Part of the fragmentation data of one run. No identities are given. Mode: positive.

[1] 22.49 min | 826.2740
#1 86.089[0.094]
#2 146.933[0.175]
#3 184.093[0.264]
#4 305.291[0.066]
#5 549.472[0.041]
#6 621.471[0.140]
#7 643.540[1.000]
#8 767.455[0.340]

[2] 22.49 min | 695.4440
#1 183.998[0.502]
#2 286.157[0.316]
#3 387.176[0.210]
#4 419.221[0.222]
#5 441.099[0.471]
#6 441.521[0.265]
#7 443.344[0.385]
#8 469.200[0.330]
#9 471.368[0.673]
#10 499.218[0.660]
#11 512.395[0.406]
#12 525.213[0.406]
#13 527.369[0.509]
#14 583.277[0.603]
#15 622.608[0.244]
#16 636.458[0.273]
#17 639.417[1.000]
#18 639.788[0.230]

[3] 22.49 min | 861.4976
#1 184.015[0.058]
#2 250.281[0.100]
#3 251.242[0.060]
#4 262.218[1.000]
#5 263.277[0.686]
#6 280.299[0.143]
#7 281.208[0.112]
#8 489.490[0.051]
#9 500.594[0.056]
#10 501.563[0.166]
#11 503.565[0.042]
#12 518.507[0.184]
#13 519.490[0.497]
#14 593.443[0.180]
#15 717.494[0.124]
#16 776.591[0.194]
#17 843.693[0.082]

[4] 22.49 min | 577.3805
#1 85.029[0.044]
#2 123.023[0.059]
#3 184.178[0.090]
#4 195.064[0.052]
#5 410.220[0.092]
#6 411.208[0.421]
#7 466.253[0.493]
#8 467.252[1.000]
#9 522.323[0.194]
#10 523.330[0.804]
#11 523.907[0.063]
#12 543.428[0.056]
#13 561.300[0.046]

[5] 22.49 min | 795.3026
#1 86.070[0.107]
#2 146.873[0.102]
#3 184.052[1.000]
#4 245.142[0.048]
#5 353.364[0.042]
#6 355.275[0.064]
#7 377.374[0.060]
#8 441.265[0.104]
#9 465.183[0.064]
#10 613.530[0.564]
#11 737.470[0.316]
#12 737.960[0.044]

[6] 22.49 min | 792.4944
#1 86.073[0.087]
#2 162.910[0.068]
#3 184.070[1.000]
#4 314.254[0.095]
#5 609.522[0.058]
#6 733.413[0.139]

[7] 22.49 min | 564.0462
#1 59.918[1.000]
#2 86.063[0.264]
#3 103.973[0.365]
#4 119.067[0.043]
#5 133.092[0.041]
#6 184.085[0.064]
#7 197.201[0.040]
#8 202.049[0.074]
#9 422.417[0.046]
#10 440.985[0.376]
#11 520.169[0.100]

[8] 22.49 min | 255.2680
#1 54.921[0.484]
#2 56.982[0.959]
#3 68.996[1.000]
#4 71.090[0.322]
#5 83.044[0.592]
#6 85.049[0.418]
#7 95.027[0.330]
#8 97.111[0.550]
#9 109.080[0.302]
#10 111.013[0.484]
#11 121.106[0.342]
#12 135.081[0.333]
#13 156.953[0.344]
#14 159.027[0.327]
#15 195.099[0.357]
#16 199.072[0.893]
#17 213.135[0.343]
#18 237.180[0.307]

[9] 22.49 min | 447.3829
#1 56.938[0.181]
#2 71.037[0.198]
#3 72.957[0.279]
#4 85.080[0.220]
#5 90.997[0.184]
#6 99.071[0.158]
#7 149.004[0.918]
#8 151.084[0.065]
#9 165.119[0.186]
#10 166.959[0.232]
#11 224.964[0.072]
#12 327.016[0.095]
#13 342.887[0.198]
#14 358.970[0.202]
#15 360.009[0.192]
#16 360.930[1.000]
#17 429.420[0.157]
#18 431.021[0.075]

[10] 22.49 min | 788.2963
#1 71.043[0.119]
#2 80.998[0.078]
#3 83.073[0.059]
#4 86.090[0.056]
#5 95.134[0.189]
#6 96.996[0.097]
#7 109.144[0.103]
#8 111.081[0.041]
#9 113.994[0.172]
#10 123.113[0.052]
#11 184.057[0.646]
#12 266.268[0.067]
#13 267.294[1.000]
#14 292.223[0.055]
#15 310.270[0.807]
#16 314.350[0.096]
#17 315.324[0.179]
#18 574.089[0.081]

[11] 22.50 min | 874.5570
#1 86.037[0.144]
#2 184.152[0.470]
#3 299.273[0.048]
#4 405.258[0.142]
#5 464.353[1.000]
#6 482.421[0.154]
#7 576.375[0.327]
#8 691.506[0.053]
#9 842.611[0.085]

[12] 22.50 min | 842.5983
#1 184.060[0.055]
#2 250.252[0.106]
#3 261.901[0.046]
#4 262.259[1.000]
#5 280.234[0.110]
#6 500.580[0.091]
#7 502.498[0.074]
#8 518.561[0.142]

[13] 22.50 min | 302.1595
#1 54.943[0.102]
#2 98.992[1.000]
#3 102.030[0.082]
#4 141.102[0.069]
#5 202.177[0.054]
#6 213.030[0.126]

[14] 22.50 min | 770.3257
#1 184.047[0.140]
#2 314.361[1.000]
#3 419.038[0.108]
#4 439.052[0.074]
#5 587.575[0.055]

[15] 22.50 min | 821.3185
#1 83.017[0.220]
#2 86.082[0.228]
#3 95.096[0.234]
#4 97.060[0.325]
#5 111.085[0.148]
#6 149.090[0.286]
#7 151.097[0.132]
#8 184.108[1.000]
#9 185.103[0.261]
#10 247.224[0.544]
#11 265.208[0.710]
#12 282.056[0.129]
#13 326.229[0.232]
#14 522.114[0.882]
#15 588.006[0.163]
#16 638.636[0.656]
#17 762.502[0.487]
#18 786.323[0.882]

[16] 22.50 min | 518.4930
#1 104.131[0.110]
#2 159.033[0.404]
#3 250.206[0.101]
#4 262.228[1.000]
#5 280.314[0.191]
#6 381.326[0.364]
#7 459.285[0.186]
#8 500.504[0.182]

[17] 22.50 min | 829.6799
#1 86.011[0.110]
#2 146.955[0.132]
#3 184.065[1.000]
#4 624.563[0.110]
#5 645.538[0.070]
#6 646.595[0.433]
#7 770.516[0.142]

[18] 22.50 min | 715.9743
#1 384.821[0.910]
#2 399.720[0.475]
#3 426.758[1.000]
#4 441.812[0.649]
#5 468.931[0.796]
#6 484.034[0.528]
#7 510.961[0.864]
#8 514.801[0.583]
#9 515.558[0.170]
#10 521.899[0.191]
#11 541.804[0.229]
#12 542.727[0.225]
#13 543.040[0.199]
#14 563.961[0.202]
#15 578.935[0.960]
#16 591.900[0.279]
#17 606.099[0.341]
#18 715.970[0.228]

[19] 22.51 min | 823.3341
#1 70.088[0.086]
#2 71.008[0.069]
#3 104.063[0.143]
#4 114.126[0.321]
#5 184.018[0.484]
#6 185.077[0.081]
#7 205.986[0.043]
#8 267.264[0.156]
#9 305.978[1.000]
#10 340.282[0.041]
#11 497.381[0.047]
#12 538.466[0.066]
#13 574.008[0.118]
#14 640.574[0.086]
#15 646.410[0.078]
#16 764.610[0.041]

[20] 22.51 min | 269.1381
#1 42.902[0.093]
#2 54.951[0.423]
#3 57.003[1.000]
#4 69.011[0.128]
#5 70.993[0.709]
#6 81.048[0.151]
#7 88.003[0.179]
#8 95.083[0.129]
#9 96.938[0.115]
#10 99.047[0.832]
#11 100.068[0.522]
#12 102.964[0.093]
#13 109.088[0.117]
#14 111.028[0.103]
#15 126.073[0.089]
#16 158.098[0.381]
#17 186.214[0.089]
#18 214.080[0.116]

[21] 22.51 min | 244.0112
#1 54.892[0.811]
#2 56.963[0.065]
#3 71.046[0.048]
#4 73.067[0.317]
#5 80.987[0.049]
#6 83.084[1.000]
#7 84.957[0.076]
#8 112.003[0.079]
#9 112.962[0.047]
#10 130.005[0.050]
#11 132.007[0.062]
#12 157.986[0.047]
#13 159.994[0.252]
#14 163.059[0.045]
#15 187.998[0.119]
#16 198.090[0.082]
#17 215.922[0.112]
#18 225.979[0.083]

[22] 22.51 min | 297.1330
#1 54.921[0.294]
#2 56.969[0.544]
#3 68.964[0.350]
#4 71.039[0.320]
#5 73.030[0.358]
#6 80.996[0.225]
#7 83.100[0.285]
#8 85.080[0.158]
#9 91.030[0.371]
#10 95.056[0.159]
#11 97.104[0.264]
#12 121.092[0.160]
#13 225.002[0.312]
#14 226.019[0.189]
#15 227.024[1.000]
#16 279.289[0.183]
#17 281.002[0.290]
#18 283.105[0.354]

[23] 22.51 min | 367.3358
#1 54.983[0.102]
#2 56.946[0.237]
#3 58.907[0.140]
#4 69.050[0.193]
#5 71.051[0.126]
#6 81.059[0.138]
#7 83.105[0.219]
#8 85.115[0.147]
#9 95.074[0.165]
#10 97.080[0.203]
#11 109.094[0.201]
#12 111.087[0.122]
#13 123.002[0.116]
#14 135.091[0.120]
#15 197.116[1.000]
#16 255.277[0.105]
#17 311.214[0.180]
#18 349.236[0.224]

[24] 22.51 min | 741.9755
#1 117.019[0.145]
#2 147.013[0.144]
#3 184.006[1.000]
#4 286.211[0.177]
#5 335.169[0.160]
#6 358.664[0.117]
#7 359.980[0.126]
#8 452.900[0.197]
#9 494.851[0.162]
#10 509.755[0.214]
#11 522.162[0.149]
#12 536.713[0.253]
#13 537.034[0.373]
#14 540.474[0.185]
#15 558.640[0.147]
#16 618.832[0.250]
#17 619.361[0.149]
#18 658.161[0.124]

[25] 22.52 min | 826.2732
#1 86.120[0.131]
#2 146.858[0.089]
#3 184.144[0.675]
#4 185.190[0.049]
#5 550.332[0.052]
#6 622.397[0.061]
#7 643.581[0.159]
#8 644.576[1.000]
#9 722.519[0.049]
#10 768.593[0.251]

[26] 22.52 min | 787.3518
#1 70.962[0.046]
#2 81.059[0.050]
#3 83.052[0.060]
#4 86.058[0.049]
#5 97.123[0.114]
#6 111.082[0.044]
#7 121.114[0.045]
#8 135.142[0.051]
#9 184.127[0.833]
#10 185.033[0.148]
#11 248.230[0.060]
#12 265.267[0.055]
#13 266.140[0.186]
#14 314.354[1.000]
#15 418.981[0.102]
#16 439.005[0.097]
#17 770.440[0.048]

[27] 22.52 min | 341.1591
#1 73.024[1.000]
#2 91.081[0.880]
#3 325.028[0.382]

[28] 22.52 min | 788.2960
#1 70.947[0.051]
#2 95.070[0.047]
#3 97.073[0.052]
#4 114.084[0.066]
#5 184.043[1.000]
#6 185.062[0.135]
#7 267.291[0.216]
#8 268.200[0.369]
#9 310.301[0.120]
#10 311.341[0.277]
#11 574.065[0.045]
#12 575.102[0.076]

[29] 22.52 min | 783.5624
#1 184.069[1.000]
#2 185.059[0.315]
#3 186.106[0.194]
#4 283.878[0.047]

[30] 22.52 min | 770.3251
#1 184.013[0.354]
#2 185.033[0.052]
#3 314.325[0.605]
#4 314.937[0.041]
#5 315.371[1.000]
#6 418.913[0.098]
#7 419.918[0.057]
#8 438.969[0.049]
#9 588.420[0.061]

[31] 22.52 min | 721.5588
#1 184.066[1.000]
#2 365.070[0.043]
#3 368.354[0.049]
#4 554.258[0.045]
#5 609.438[0.044]
#6 610.371[0.066]
#7 662.603[0.111]

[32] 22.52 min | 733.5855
#1 86.053[0.050]
#2 184.026[1.000]
#3 185.056[0.246]
#4 186.039[0.174]
#5 550.536[0.047]

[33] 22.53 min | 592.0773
#1 70.038[0.113]
#2 70.981[0.738]
#3 114.000[1.000]
#4 184.032[0.087]
#5 480.347[0.070]
#6 536.313[0.041]

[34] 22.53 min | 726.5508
#1 147.001[0.320]
#2 184.071[0.195]
#3 521.510[0.223]
#4 541.537[0.201]
#5 542.516[0.253]
#6 543.527[1.000]
#7 666.516[0.116]
#8 667.513[0.786]

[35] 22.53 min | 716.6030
#1 146.950[0.254]
#2 184.079[1.000]
#3 185.064[0.044]
#4 265.250[0.051]
#5 266.291[0.056]
#6 283.283[0.065]
#7 285.141[0.074]
#8 339.420[0.040]
#9 489.292[0.040]
#10 571.566[0.059]
#11 593.510[0.723]
#12 594.040[0.057]

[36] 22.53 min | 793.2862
#1 86.062[0.078]
#2 146.975[0.048]
#3 184.014[1.000]
#4 185.079[0.104]
#5 186.026[0.065]
#6 611.511[0.086]
#7 670.526[0.227]
#8 735.561[0.044]

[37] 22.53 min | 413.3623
#1 54.894[0.136]
#2 57.009[0.150]
#3 70.992[0.163]
#4 82.997[0.156]
#5 85.075[0.113]
#6 101.057[0.744]
#7 111.034[1.000]
#8 121.155[0.085]
#9 123.124[0.066]
#10 129.010[0.774]
#11 147.049[0.187]
#12 170.993[0.065]
#13 189.006[0.149]
#14 202.191[0.075]
#15 203.148[0.081]
#16 301.132[0.234]
#17 357.268[0.122]
#18 357.822[0.055]

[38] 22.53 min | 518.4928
#1 83.054[0.044]
#2 95.118[0.060]
#3 104.123[0.071]
#4 159.029[0.424]
#5 160.040[0.155]
#6 184.068[0.041]
#7 250.189[0.092]
#8 262.206[0.784]
#9 263.286[0.713]
#10 280.167[0.210]
#11 281.326[0.232]
#12 299.142[0.046]
#13 381.286[0.099]
#14 382.311[0.439]
#15 460.181[0.130]
#16 501.528[1.000]

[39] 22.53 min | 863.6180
#1 184.116[0.258]
#2 250.301[0.074]
#3 252.144[0.112]
#4 262.187[0.491]
#5 263.186[1.000]
#6 264.203[0.582]
#7 280.212[0.116]
#8 282.256[0.085]
#9 501.556[0.112]
#10 519.402[0.238]
#11 520.458[0.102]
#12 521.390[0.080]
#13 521.810[0.125]
#14 541.365[0.074]
#15 551.531[0.076]
#16 651.769[0.078]
#17 680.689[0.171]
#18 845.372[0.083]

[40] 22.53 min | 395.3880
#1 54.927[0.287]
#2 56.921[0.447]
#3 68.976[0.203]
#4 71.055[0.425]
#5 80.960[0.116]
#6 85.024[0.178]
#7 95.120[0.315]
#8 97.012[0.398]
#9 101.048[0.943]
#10 109.058[0.186]
#11 111.052[1.000]
#12 121.102[0.245]
#13 123.155[0.217]
#14 125.042[0.353]
#15 129.116[0.173]
#16 339.213[0.160]
#17 359.293[0.141]
#18 377.289[0.628]

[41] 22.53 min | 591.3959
#1 81.099[0.054]
#2 83.015[0.056]
#3 84.992[0.050]
#4 108.957[0.052]
#5 184.003[0.053]
#6 225.027[0.042]
#7 263.144[0.041]
#8 337.114[0.041]
#9 423.137[0.062]
#10 479.211[1.000]
#11 535.342[0.746]
#12 555.464[0.044]
#13 573.575[0.042]

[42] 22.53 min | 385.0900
#1 72.951[0.151]
#2 91.094[0.149]
#3 99.066[0.191]
#4 149.013[0.217]
#5 159.981[0.045]
#6 167.033[0.178]
#7 202.045[0.047]
#8 221.042[0.399]
#9 224.975[1.000]
#10 227.118[0.126]
#11 239.035[0.510]
#12 280.962[0.046]
#13 295.120[0.144]
#14 299.092[0.280]
#15 313.108[0.048]
#16 356.707[0.296]

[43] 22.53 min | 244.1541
#1 54.937[0.663]
#2 73.033[0.189]
#3 83.068[1.000]
#4 111.922[0.045]
#5 159.896[0.163]
#6 215.979[0.109]

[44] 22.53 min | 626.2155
#1 149.066[0.435]
#2 221.061[0.620]
#3 222.055[0.259]
#4 223.056[0.674]
#5 225.061[0.773]
#6 226.098[0.352]
#7 227.080[0.583]
#8 239.024[1.000]
#9 240.141[0.555]
#10 241.151[0.459]
#11 295.151[0.422]
#12 296.162[0.270]
#13 297.140[0.586]
#14 299.024[0.506]
#15 301.024[0.287]
#16 355.018[0.909]
#17 368.977[0.302]
#18 371.069[0.427]

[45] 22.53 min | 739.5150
#1 86.118[0.269]
#2 162.915[0.413]
#3 183.997[1.000]
#4 185.013[0.105]
#5 556.491[0.195]
#6 598.569[0.166]
#7 680.470[0.865]

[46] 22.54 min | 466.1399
#1 73.071[0.143]
#2 75.002[0.058]
#3 90.972[0.107]
#4 93.060[0.056]
#5 149.023[0.066]
#6 151.039[0.076]
#7 167.140[0.055]
#8 168.986[0.060]
#9 227.012[0.042]
#10 343.000[0.092]
#11 344.001[0.068]
#12 344.991[0.206]
#13 346.966[0.049]
#14 360.996[0.482]
#15 362.000[0.349]
#16 363.038[1.000]
#17 433.095[0.590]
#18 449.061[0.064]

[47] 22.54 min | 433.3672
#1 56.977[0.311]
#2 69.053[0.301]
#3 71.082[0.476]
#4 73.001[0.239]
#5 83.059[0.215]
#6 85.019[0.328]
#7 91.092[0.265]
#8 97.083[0.336]
#9 111.045[0.242]
#10 119.111[0.505]
#11 120.098[0.212]
#12 135.040[0.218]
#13 149.027[0.457]
#14 151.039[0.340]
#15 167.083[0.659]
#16 361.035[0.403]
#17 362.023[0.446]
#18 362.987[1.000]

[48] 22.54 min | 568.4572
#1 104.108[0.071]
#2 184.052[0.158]
#3 311.308[0.097]
#4 368.386[1.000]
#5 512.280[0.051]

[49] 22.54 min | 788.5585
#1 70.981[0.047]
#2 86.060[0.052]
#3 114.029[0.058]
#4 184.049[1.000]
#5 267.251[0.265]
#6 310.283[0.159]

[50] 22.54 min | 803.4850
#1 86.052[0.106]
#2 146.930[0.099]
#3 184.082[1.000]
#4 521.307[0.189]
#5 598.461[0.052]
#6 619.523[0.049]
#7 620.547[0.318]
#8 744.437[0.093]

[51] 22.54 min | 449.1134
#1 72.955[0.242]
#2 74.001[0.063]
#3 75.027[0.114]
#4 91.061[0.239]
#5 92.082[0.064]
#6 93.043[0.098]
#7 149.019[0.117]
#8 149.953[0.056]
#9 150.989[0.132]
#10 167.039[0.096]
#11 169.031[0.122]
#12 227.043[0.073]
#13 328.933[0.079]
#14 343.050[0.084]
#15 344.968[0.221]
#16 360.972[0.482]
#17 362.000[0.319]
#18 362.985[1.000]

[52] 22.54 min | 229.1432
#1 54.912[0.177]
#2 57.028[0.078]
#3 67.030[0.060]
#4 68.951[0.261]
#5 70.978[0.055]
#6 72.974[0.052]
#7 82.990[0.071]
#8 88.034[0.055]
#9 94.994[0.126]
#10 100.104[1.000]
#11 104.932[0.074]
#12 108.078[0.099]
#13 109.129[0.100]
#14 114.044[0.164]
#15 115.058[0.114]
#16 151.003[0.135]
#17 159.169[0.070]
#18 183.122[0.068]

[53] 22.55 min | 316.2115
#1 54.946[0.162]
#2 56.949[0.303]
#3 71.000[0.139]
#4 81.086[0.199]
#5 85.000[0.131]
#6 96.996[0.121]
#7 102.031[0.406]
#8 122.082[0.144]
#9 139.038[0.188]
#10 140.100[0.266]
#11 159.077[0.200]
#12 176.094[0.236]
#13 202.858[0.138]
#14 203.216[0.173]
#15 204.158[0.285]
#16 216.191[1.000]
#17 227.078[0.150]
#18 257.127[0.336]

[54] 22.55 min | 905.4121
#1 86.867[0.110]
#2 102.135[1.000]
#3 183.989[0.455]
#4 201.162[0.096]
#5 228.098[0.226]
#6 307.951[0.088]
#7 345.172[0.085]
#8 382.300[0.098]
#9 540.424[0.180]
#10 540.809[0.117]
#11 563.162[0.092]
#12 592.054[0.106]
#13 601.102[0.085]
#14 639.142[0.085]
#15 664.604[0.096]
#16 723.701[0.132]
#17 804.758[0.115]
#18 876.510[0.124]

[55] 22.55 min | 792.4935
#1 86.067[0.047]
#2 146.899[0.068]
#3 184.068[1.000]
#4 185.054[0.141]
#5 669.529[0.260]

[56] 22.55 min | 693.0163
#1 146.878[0.379]
#2 184.051[0.330]
#3 237.215[0.230]
#4 424.732[0.184]
#5 425.114[0.362]
#6 466.744[0.349]
#7 467.930[0.196]
#8 481.897[0.529]
#9 508.808[0.500]
#10 509.898[0.269]
#11 523.125[0.185]
#12 523.820[0.420]
#13 525.396[0.233]
#14 551.020[1.000]
#15 569.543[0.658]
#16 582.983[0.354]
#17 632.831[0.531]
#18 633.344[0.292]

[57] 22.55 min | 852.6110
#1 86.076[0.104]
#2 146.913[0.178]
#3 184.087[0.084]
#4 489.227[0.041]
#5 647.593[0.043]
#6 669.565[1.000]
#7 793.560[0.169]

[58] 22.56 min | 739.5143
#1 86.024[0.245]
#2 86.997[0.040]
#3 162.884[0.452]
#4 184.054[1.000]
#5 185.033[0.221]
#6 186.089[0.054]
#7 521.185[0.050]
#8 557.481[0.244]
#9 599.666[0.054]
#10 680.553[0.070]
#11 681.425[0.947]

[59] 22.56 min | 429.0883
#1 72.968[0.199]
#2 74.044[0.080]
#3 91.026[0.268]
#4 92.085[0.106]
#5 93.050[0.083]
#6 119.119[0.300]
#7 135.044[0.108]
#8 149.049[0.105]
#9 150.004[0.096]
#10 150.962[0.075]
#11 167.053[0.198]
#12 168.056[0.132]
#13 169.036[0.068]
#14 342.970[0.075]
#15 344.022[0.209]
#16 360.010[0.261]
#17 361.093[0.430]
#18 362.039[1.000]

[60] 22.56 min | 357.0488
#1 72.972[0.927]
#2 75.028[0.097]
#3 91.065[1.000]
#4 93.041[0.109]
#5 270.873[0.068]
#6 283.256[0.080]
#7 284.842[0.049]
#8 285.164[0.041]
#9 287.054[0.373]
#10 324.980[0.365]
#11 340.907[0.194]
#12 343.007[0.111]

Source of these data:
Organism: Homo sapiens
Acquired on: Orbitrap Eclipse
Study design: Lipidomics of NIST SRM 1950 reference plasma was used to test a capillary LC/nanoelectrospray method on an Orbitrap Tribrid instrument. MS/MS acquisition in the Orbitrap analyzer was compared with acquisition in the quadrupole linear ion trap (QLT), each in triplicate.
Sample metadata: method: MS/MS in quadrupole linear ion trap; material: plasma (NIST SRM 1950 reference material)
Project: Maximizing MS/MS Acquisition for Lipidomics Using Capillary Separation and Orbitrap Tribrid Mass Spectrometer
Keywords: lipidomics, nanoLC, tribrid instrument
